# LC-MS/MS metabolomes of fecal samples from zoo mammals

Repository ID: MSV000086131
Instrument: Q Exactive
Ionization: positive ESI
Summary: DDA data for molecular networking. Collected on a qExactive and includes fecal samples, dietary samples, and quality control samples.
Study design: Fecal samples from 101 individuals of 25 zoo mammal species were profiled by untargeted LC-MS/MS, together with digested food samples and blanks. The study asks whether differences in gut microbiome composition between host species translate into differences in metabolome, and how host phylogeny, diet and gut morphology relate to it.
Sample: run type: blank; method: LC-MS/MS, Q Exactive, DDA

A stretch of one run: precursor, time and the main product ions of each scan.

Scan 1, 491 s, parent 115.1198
strong (>30%): 58.065 87.092
medium (5-30%): 56.050

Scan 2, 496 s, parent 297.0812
strong (>30%): 113.071 171.021 215.011 233.022 281.050 283.030
medium (5-30%): 73.047 91.057 187.017 189.032 205.027 212.048 225.043 228.019 256.038 265.021 266.998
weak (<5%): 227.021

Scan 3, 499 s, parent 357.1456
strong (>30%): 113.071
medium (5-30%): 50.948 80.948 90.977 149.106 208.092 240.252 357.147

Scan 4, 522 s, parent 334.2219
strong (>30%): 116.053 172.115 222.098 334.223
medium (5-30%): 57.070 101.882 146.063 173.048 204.088 244.973 249.293
weak (<5%): 74.977

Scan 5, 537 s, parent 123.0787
strong (>30%): 82.053
medium (5-30%): 81.045 123.079
weak (<5%): 54.034 95.061

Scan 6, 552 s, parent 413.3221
strong (>30%): 413.324
medium (5-30%): 371.163 372.166
weak (<5%): 78.044 93.077 137.018 140.144 150.135 153.901 214.165 217.063 348.920

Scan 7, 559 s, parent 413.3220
strong (>30%): 413.324
medium (5-30%): 371.163 372.166
weak (<5%): 59.976 90.977 286.869 380.394 405.229 411.804

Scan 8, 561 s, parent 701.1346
strong (>30%): 62.982 211.019 467.102 541.122 633.151
medium (5-30%): 127.938 134.850 137.001 139.877 205.130 285.038 292.677 359.053 497.309 666.113
weak (<5%): 64.976 143.074

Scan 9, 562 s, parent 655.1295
strong (>30%): 62.982 211.019 467.101 541.123
medium (5-30%): 137.001 285.038
weak (<5%): 147.121 319.950 320.935 433.075 505.280 509.319 581.379 615.137

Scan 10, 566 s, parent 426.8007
strong (>30%): 90.977
medium (5-30%): 62.022 290.113 385.180
weak (<5%): 58.013

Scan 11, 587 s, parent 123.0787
strong (>30%): 82.053
medium (5-30%): 81.045 123.080

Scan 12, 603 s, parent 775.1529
strong (>30%): 285.038 467.102 541.121
medium (5-30%): 62.982 137.001 211.020 237.155 359.054 383.703 431.889
weak (<5%): 72.935 88.875 576.469

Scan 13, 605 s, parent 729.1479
strong (>30%): 62.982 285.038 467.102 541.120
medium (5-30%): 137.001 211.019 359.058
weak (<5%): 91.057 269.006 285.010 299.063

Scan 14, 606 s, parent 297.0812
strong (>30%): 113.071 171.022 187.017 215.011 233.022 283.030
medium (5-30%): 58.979 136.822 189.033 256.037 281.051

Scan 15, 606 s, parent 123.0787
strong (>30%): 82.053
medium (5-30%): 81.045
weak (<5%): 95.060 123.080

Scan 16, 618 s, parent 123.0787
strong (>30%): 82.053
medium (5-30%): 81.045 123.079
weak (<5%): 54.034 95.060

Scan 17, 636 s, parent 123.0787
strong (>30%): 82.053
medium (5-30%): 81.045 123.079
weak (<5%): 54.034 95.060

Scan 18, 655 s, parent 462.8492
strong (>30%): 90.977 158.964
medium (5-30%): 91.974 106.951 122.925 182.069 294.745 307.903 332.358 380.356 387.253

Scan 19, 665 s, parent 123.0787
strong (>30%): 82.053
medium (5-30%): 123.080
weak (<5%): 81.045

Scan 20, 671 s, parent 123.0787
strong (>30%): 82.053
medium (5-30%): 81.045
weak (<5%): 95.060 123.079

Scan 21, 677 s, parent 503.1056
strong (>30%): 167.055 299.061
medium (5-30%): 73.047 91.057 149.045 239.096 281.051 344.975 359.028
weak (<5%): 283.029 415.036

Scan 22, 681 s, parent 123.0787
strong (>30%): 82.053
medium (5-30%): 81.045 123.080
weak (<5%): 54.034 83.060 95.060

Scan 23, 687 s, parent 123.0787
strong (>30%): 82.053
medium (5-30%): 81.045 123.079
weak (<5%): 54.034 95.060

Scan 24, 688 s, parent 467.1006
strong (>30%): 385.177 467.101
medium (5-30%): 357.146 358.152
weak (<5%): 90.069 165.197 212.971 347.660 351.352 374.352

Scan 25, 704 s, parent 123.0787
strong (>30%): 82.053
weak (<5%): 81.045 123.080

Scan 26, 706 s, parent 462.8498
strong (>30%): 90.977 158.964
medium (5-30%): 122.924 189.006 329.851

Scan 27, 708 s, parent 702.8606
strong (>30%): 158.964 226.951
medium (5-30%): 90.977

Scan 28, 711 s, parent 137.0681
strong (>30%): 91.054 137.069
medium (5-30%): 71.077 78.993 95.060 109.076

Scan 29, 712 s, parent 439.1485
strong (>30%): 357.147 371.162
medium (5-30%): 90.977 98.919

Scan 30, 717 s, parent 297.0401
strong (>30%): 113.071 171.021 187.016 215.011 233.022
medium (5-30%): 189.032 205.027 212.048 228.020 256.038 274.025
weak (<5%): 85.076 186.008 228.042 229.027 230.035 251.035
